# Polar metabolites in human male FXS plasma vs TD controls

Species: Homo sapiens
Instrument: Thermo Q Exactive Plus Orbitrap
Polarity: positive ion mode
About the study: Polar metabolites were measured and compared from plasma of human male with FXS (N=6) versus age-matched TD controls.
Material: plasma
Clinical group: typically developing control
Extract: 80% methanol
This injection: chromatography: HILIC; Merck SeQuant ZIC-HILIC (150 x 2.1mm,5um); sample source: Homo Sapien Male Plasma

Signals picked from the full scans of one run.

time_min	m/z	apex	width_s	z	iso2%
11.29	142.134	5.5e4	32	-	-
11.29	375.937	4.1e4	10	-	-
11.32	140.070	5.6e4	12	-	-
11.34	173.128	5.9e4	61	-	-
11.34	225.144	4.9e4	12	-	-
11.34	194.092	4.2e4	13	-	-
11.37	144.138	2.1e5	30	-	-
11.37	112.095	6.6e4	74	-	-
11.37	230.140	6.0e4	78	-	-
11.39	248.196	5.7e4	16	-	-
11.39	136.097	5.5e4	25	-	-
11.39	137.984	5.3e4	20	-	-
11.41	312.212	2.2e5	133	-	-
11.41	118.090	8.8e4	16	-	-
11.41	119.060	6.4e4	52	-	-
11.41	105.045	6.0e4	53	-	-
11.44	169.097	1.5e5	212	-	-
11.44	142.948	1.0e5	159	-	-
11.44	316.190	5.8e4	9	-	-
11.44	124.052	5.7e4	38	-	-
11.46	177.061	1.6e5	19	-	-
11.46	196.093	9.6e4	16	-	-
11.46	188.092	4.9e4	9	-	-
11.49	231.181	7.5e4	64	-	-
11.49	127.039	5.5e4	19	-	-
11.49	142.123	5.0e4	29	-	-
11.51	118.090	7.5e4	20	-	-
11.51	255.155	6.4e4	64	-	-
11.51	128.107	5.7e4	22	-	-
11.51	103.123	5.2e4	12	-	-
11.51	188.139	5.1e4	45	-	-
11.53	177.087	2.4e5	17	-	-
11.53	179.154	9.5e4	53	-	-
11.53	212.070	7.0e4	14	-	-
11.53	79.042	6.8e4	104	-	-
11.56	170.092	5.4e4	14	-	-
11.56	150.112	5.1e4	10	-	-
11.56	148.108	5.0e4	13	-	-
11.58	127.087	5.9e5	22	-	-
11.58	220.925	1.3e5	120	-	-
11.58	140.070	4.9e4	13	-	-
11.61	101.060	4.9e4	13	-	-
11.63	126.103	4.7e5	33	-	-
11.63	119.086	9.3e4	40	-	-
11.63	311.945	6.9e4	85	-	-
11.63	256.983	5.8e4	20	-	-
11.63	156.138	5.2e4	22	-	-
11.66	180.102	4.5e4	16	-	-
11.68	121.076	6.1e4	30	-	-
11.70	189.134	2.1e5	19	-	-
11.70	310.114	5.9e4	20	-	-
11.70	140.126	5.8e4	12	-	-
11.73	124.041	1.6e5	29	-	-
11.73	357.249	6.9e4	19	-	-
11.73	966.383	6.7e4	13	-	-
11.73	194.092	5.0e4	38	-	-
11.73	138.091	4.6e4	23	-	-
11.75	162.102	6.7e4	42	-	-
11.75	143.118	6.1e4	93	-	-
11.75	210.124	5.0e4	13	-	-
11.78	72.045	5.5e4	69	-	-
11.80	168.113	6.8e4	39	-	-
11.82	278.903	4.0e4	10	-	-
11.85	114.078	5.8e4	98	-	-
11.87	105.074	5.7e4	35	-	-
11.87	142.123	4.4e4	12	-	-
11.92	154.097	5.8e4	38	-	-
11.92	248.197	5.6e4	19	-	-
11.92	375.937	5.1e4	45	-	-
11.92	222.116	5.1e4	30	-	-
11.94	144.102	1.1e5	35	-	-
11.94	119.085	8.5e4	7	-	-
11.94	127.039	5.6e4	20	-	-
11.94	122.006	5.5e4	51	-	-
11.94	96.064	5.4e4	16	-	-
11.94	87.056	4.8e4	7	-	-
11.97	142.086	1.3e5	29	-	-
11.97	965.712	1.2e5	22	-	-
11.97	965.491	1.1e5	10	-	-
11.97	131.082	6.1e4	111	-	-
11.97	126.066	5.4e4	22	-	-
11.97	116.126	5.0e4	12	-	-
11.99	127.087	5.5e5	16	-	-
11.99	118.065	6.3e4	103	-	-
11.99	137.984	6.0e4	30	-	-
11.99	256.983	5.7e4	30	-	-
12.02	164.092	6.9e4	100	-	-
12.02	165.113	6.4e4	51	-	-
12.02	182.092	5.6e4	27	-	-
12.02	120.091	5.4e4	29	-	-
12.02	120.081	5.3e4	30	-	-
12.02	138.091	4.5e4	9	-	-
12.07	781.018	9.2e4	17	-	-
12.09	88.073	1.1e5	134	-	-
12.09	452.880	8.2e4	49	-	-
12.09	150.112	5.2e4	16	-	-
12.09	351.937	4.9e4	35	-	-
12.09	123.051	4.6e4	10	-	-
12.11	965.601	8.0e4	56	-	-
12.14	124.041	1.5e5	23	-	-
